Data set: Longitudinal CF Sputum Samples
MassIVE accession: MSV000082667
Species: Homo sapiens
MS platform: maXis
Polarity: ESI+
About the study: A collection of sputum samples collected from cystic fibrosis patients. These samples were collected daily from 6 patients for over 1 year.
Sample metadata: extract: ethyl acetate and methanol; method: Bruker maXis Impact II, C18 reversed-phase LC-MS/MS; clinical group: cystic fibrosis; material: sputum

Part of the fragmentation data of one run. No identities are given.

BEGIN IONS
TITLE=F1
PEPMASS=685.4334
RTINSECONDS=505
685.4333 100
665.4510 5
608.3851 5
497.2786 5
496.2685 7
479.4040 4
233.2308 4
199.0900 4
184.0722 53
181.0543 5
END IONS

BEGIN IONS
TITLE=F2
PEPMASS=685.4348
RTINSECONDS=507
685.4318 100
609.3918 6
552.3353 6
421.1955 7
417.2548 5
295.1571 7
201.1247 6
184.0697 58
157.1166 5
133.0800 6
END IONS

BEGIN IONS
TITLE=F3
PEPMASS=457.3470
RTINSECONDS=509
457.3503 100
338.2713 8
314.1449 8
264.2749 8
189.0064 11
149.0229 16
142.0349 7
134.0991 9
122.0606 7
101.0642 7
END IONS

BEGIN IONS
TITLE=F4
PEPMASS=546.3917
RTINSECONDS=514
392.3863 51
376.3857 9
375.3792 40
374.3756 96
263.1273 23
157.0970 10
135.0744 14
133.0623 15
119.0807 100
109.0946 13
END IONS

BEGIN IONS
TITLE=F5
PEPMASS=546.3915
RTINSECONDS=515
546.3892 34
528.3973 10
393.3916 14
392.3893 38
375.3824 32
374.3768 100
263.1314 23
155.0066 20
119.0814 18
98.9786 10
END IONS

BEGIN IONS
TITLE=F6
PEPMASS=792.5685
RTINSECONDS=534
735.5334 9
607.5550 13
606.5526 52
605.5493 100
604.5382 12
603.5328 8
352.2861 6
339.2859 6
185.0735 12
184.0707 86
END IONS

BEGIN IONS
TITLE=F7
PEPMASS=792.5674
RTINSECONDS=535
607.5547 9
606.5522 41
605.5477 100
604.5358 7
603.5326 6
352.2822 7
341.3014 6
339.2878 6
185.0714 7
184.0704 72
END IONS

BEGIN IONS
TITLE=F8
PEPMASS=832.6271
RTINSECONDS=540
829.6906 9
776.5883 11
775.5245 8
747.4917 8
652.5997 12
651.5294 9
361.2731 21
265.2494 8
185.0732 21
184.0710 100
END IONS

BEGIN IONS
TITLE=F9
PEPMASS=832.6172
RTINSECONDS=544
829.6779 12
777.6329 6
776.5875 17
747.4980 6
652.5974 7
651.5398 8
207.9967 11
186.0699 6
185.0753 9
184.0715 100
END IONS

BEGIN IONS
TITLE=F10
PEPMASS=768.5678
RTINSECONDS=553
710.5142 6
709.5196 17
629.5462 11
628.5364 18
627.5328 23
580.5522 4
341.3047 8
185.0737 6
184.0706 100
146.9778 9
END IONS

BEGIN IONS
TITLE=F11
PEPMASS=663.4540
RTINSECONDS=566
608.4103 12
607.3925 28
552.3283 17
551.3256 60
497.2758 14
496.2632 15
495.2626 53
184.0706 100
133.0868 9
89.0551 12
END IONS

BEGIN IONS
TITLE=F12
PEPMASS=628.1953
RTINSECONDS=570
359.0315 28
357.0716 31
356.0703 28
355.0700 100
299.0600 24
285.0073 21
225.0414 28
224.0565 22
223.0600 57
167.0541 20
END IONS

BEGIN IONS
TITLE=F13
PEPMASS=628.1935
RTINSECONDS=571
371.0959 19
359.0245 33
357.0680 18
356.0700 25
355.0707 100
300.0605 19
299.0607 29
285.0092 22
281.0509 17
223.0620 55
END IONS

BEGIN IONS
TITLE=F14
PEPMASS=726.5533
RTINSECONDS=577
726.5609 21
667.4928 18
666.4834 100
544.4995 13
543.4920 35
542.4877 91
339.2905 43
337.2748 26
184.0708 24
146.9772 19
END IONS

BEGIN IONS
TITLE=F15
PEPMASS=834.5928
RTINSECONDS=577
816.5798 19
776.5919 26
652.5994 18
493.4804 28
492.4774 100
475.4693 14
474.4719 20
264.2682 50
236.2345 33
184.0701 44
END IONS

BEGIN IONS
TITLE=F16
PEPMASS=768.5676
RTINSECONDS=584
710.5145 6
709.5134 11
629.5399 6
628.5374 5
627.5326 24
563.5484 5
341.3027 11
184.0695 100
146.9769 6
120.9637 4
END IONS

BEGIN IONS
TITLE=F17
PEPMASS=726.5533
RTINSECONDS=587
669.5013 16
667.4869 33
666.4833 99
589.5594 22
543.4937 47
542.4941 100
363.2999 16
339.2886 96
337.2736 47
184.0700 92
END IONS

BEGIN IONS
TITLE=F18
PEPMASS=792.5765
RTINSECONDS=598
790.6270 4
735.5371 4
607.5591 8
606.5544 32
605.5481 64
341.3046 5
265.2508 8
186.0740 4
185.0728 5
184.0708 100
END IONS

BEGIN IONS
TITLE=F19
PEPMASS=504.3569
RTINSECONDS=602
431.2690 14
376.2139 14
375.2071 100
362.2640 10
320.1445 10
319.1475 19
263.0780 10
216.1494 9
171.0941 9
149.1302 10
END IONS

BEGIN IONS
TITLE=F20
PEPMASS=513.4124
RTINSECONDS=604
513.4127 100
329.1546 5
255.1389 6
251.1259 7
175.0757 13
151.0029 6
123.1118 5
END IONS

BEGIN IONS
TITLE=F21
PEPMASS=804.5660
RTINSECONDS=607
804.5701 16
760.5355 9
749.5062 14
745.4802 10
625.5168 10
622.4791 7
487.8194 6
446.3367 9
185.0690 8
184.0694 100
END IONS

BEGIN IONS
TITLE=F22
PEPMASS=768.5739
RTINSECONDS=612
768.5764 22
766.5876 10
709.5354 9
707.4965 9
629.5477 10
628.5433 7
627.5314 19
625.5071 8
197.0816 6
184.0708 100
END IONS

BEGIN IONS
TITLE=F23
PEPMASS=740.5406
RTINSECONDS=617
684.5049 12
683.5024 21
681.4758 7
603.5288 30
599.5208 8
537.5278 6
363.2921 6
184.0707 100
164.0046 10
146.9840 6
END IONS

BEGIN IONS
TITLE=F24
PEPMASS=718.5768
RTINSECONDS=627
577.5206 19
556.5287 19
539.5173 15
538.5160 49
520.5101 9
319.3055 9
318.2985 10
300.2871 19
282.2758 13
184.0697 100
END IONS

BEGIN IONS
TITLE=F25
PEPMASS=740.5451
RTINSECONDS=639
681.4913 8
603.5345 18
600.4978 7
599.5170 9
441.2318 5
184.0714 100
164.0102 12
146.9806 14
135.1108 6
125.0518 5
END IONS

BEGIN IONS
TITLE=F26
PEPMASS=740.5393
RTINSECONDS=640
738.5474 43
683.4995 14
681.4786 10
603.5312 24
600.5132 11
577.5178 14
339.2900 8
184.0715 100
164.0031 11
146.9780 19
END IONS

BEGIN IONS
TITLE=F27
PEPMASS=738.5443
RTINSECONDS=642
738.5508 100
682.4648 9
681.4818 25
599.5020 16
593.5760 10
297.2853 11
279.2337 10
185.0751 18
184.0698 78
146.9764 34
END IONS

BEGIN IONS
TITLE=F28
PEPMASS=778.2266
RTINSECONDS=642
445.1177 47
429.0931 26
389.3026 34
373.1013 39
372.0987 51
371.1009 97
355.0659 100
300.0625 27
299.0616 30
184.0683 27
END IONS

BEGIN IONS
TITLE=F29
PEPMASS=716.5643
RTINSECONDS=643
578.5271 11
577.5161 22
536.5009 16
520.5007 9
518.4906 30
272.2536 8
265.2685 12
264.2668 70
252.2646 11
184.0702 100
END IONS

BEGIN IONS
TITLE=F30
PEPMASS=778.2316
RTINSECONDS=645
775.5378 20
390.3100 22
389.3007 34
357.0654 36
356.0657 37
355.0689 88
300.0592 17
297.0794 18
223.0611 22
184.0702 100
END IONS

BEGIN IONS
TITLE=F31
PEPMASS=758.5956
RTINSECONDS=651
758.5941 11
756.5903 7
755.5410 10
697.4833 12
578.5447 6
571.4697 12
419.3171 7
339.2830 12
184.0725 100
146.9773 11
END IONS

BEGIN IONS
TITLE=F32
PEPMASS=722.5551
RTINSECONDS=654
722.5544 100
720.5740 3
681.4826 4
666.4821 4
664.4798 3
540.4941 3
209.1142 2
185.0767 4
184.0714 58
164.0088 4
END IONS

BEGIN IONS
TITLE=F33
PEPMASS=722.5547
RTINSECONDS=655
722.5555 100
681.4850 3
579.5274 3
578.5197 2
543.4868 3
441.2393 2
185.0755 3
184.0711 33
164.0041 1
145.9943 1
END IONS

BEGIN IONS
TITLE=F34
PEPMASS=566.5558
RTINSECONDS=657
563.3697 7
519.7206 7
283.2798 7
282.2764 13
281.2869 8
265.2660 14
264.2679 100
252.2727 19
236.2345 11
141.0873 8
END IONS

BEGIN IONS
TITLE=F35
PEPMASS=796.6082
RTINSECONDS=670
794.5867 15
794.4948 9
753.4713 9
656.5630 9
263.1626 11
195.0043 22
184.0711 100
167.9780 9
146.9774 20
133.0957 9
END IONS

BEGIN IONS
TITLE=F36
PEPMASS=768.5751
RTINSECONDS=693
766.5585 14
725.5104 5
724.4810 5
711.5023 4
710.5156 6
707.4907 10
625.5079 12
605.5409 6
184.0689 100
146.9800 13
END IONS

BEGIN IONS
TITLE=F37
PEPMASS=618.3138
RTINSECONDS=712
616.5845 15
615.5692 22
577.2870 11
523.2263 23
522.2245 16
521.2233 75
335.0621 19
333.0659 100
317.0540 11
316.0606 15
END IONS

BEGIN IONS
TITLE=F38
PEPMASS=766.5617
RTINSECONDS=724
707.5074 19
636.3887 10
627.5343 15
625.5271 10
603.5431 15
184.0711 100
164.0062 18
124.9966 12
120.9607 17
85.0654 11
END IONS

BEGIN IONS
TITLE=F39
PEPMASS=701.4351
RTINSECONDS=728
646.3719 35
645.4438 9
645.3694 100
400.1561 8
360.0297 13
339.2853 16
184.1075 10
184.0733 39
137.1289 9
107.0666 11
END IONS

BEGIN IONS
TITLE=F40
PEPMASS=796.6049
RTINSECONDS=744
794.6003 14
653.5501 5
614.5208 10
590.5483 6
503.3402 5
254.1002 6
211.1094 5
205.0845 6
184.0693 100
179.1010 5
END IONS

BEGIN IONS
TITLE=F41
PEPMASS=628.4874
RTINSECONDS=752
562.5058 10
561.5825 12
561.5054 22
560.5001 100
249.1442 10
229.0774 6
195.1010 9
193.1112 9
147.0365 6
124.0852 8
END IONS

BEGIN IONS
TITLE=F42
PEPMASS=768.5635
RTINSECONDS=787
768.5747 29
766.5478 26
726.5135 17
725.5104 19
709.5135 25
627.5357 31
605.5544 24
563.5432 14
184.0706 100
164.0048 60
END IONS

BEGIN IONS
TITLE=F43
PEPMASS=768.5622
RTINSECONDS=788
766.5517 10
725.5108 14
710.5208 9
709.5139 28
627.5361 21
625.5209 8
605.5472 13
604.5461 9
184.0706 100
164.0047 41
END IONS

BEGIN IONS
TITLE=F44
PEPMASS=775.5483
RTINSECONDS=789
775.5466 13
732.5040 14
731.5024 28
634.5193 9
307.3029 8
185.0733 10
184.0705 100
164.0078 16
145.9927 7
120.9659 6
END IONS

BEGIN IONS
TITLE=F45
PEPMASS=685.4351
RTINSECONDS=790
685.4357 100
665.4680 10
552.3182 6
497.2554 5
485.2178 6
439.1946 5
318.2157 5
317.2072 7
184.0703 7
93.0641 6
END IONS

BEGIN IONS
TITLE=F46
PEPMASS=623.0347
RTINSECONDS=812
623.0336 64
558.0189 44
540.0056 100
478.9925 21
477.9872 44
475.9921 24
455.9988 46
413.9738 18
393.9735 22
336.1454 17
END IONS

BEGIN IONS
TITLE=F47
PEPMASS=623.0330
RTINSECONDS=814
623.0342 98
558.0132 19
540.0083 100
477.9829 31
475.9957 33
455.9731 32
393.9726 46
331.9466 20
270.9176 21
110.0661 45
END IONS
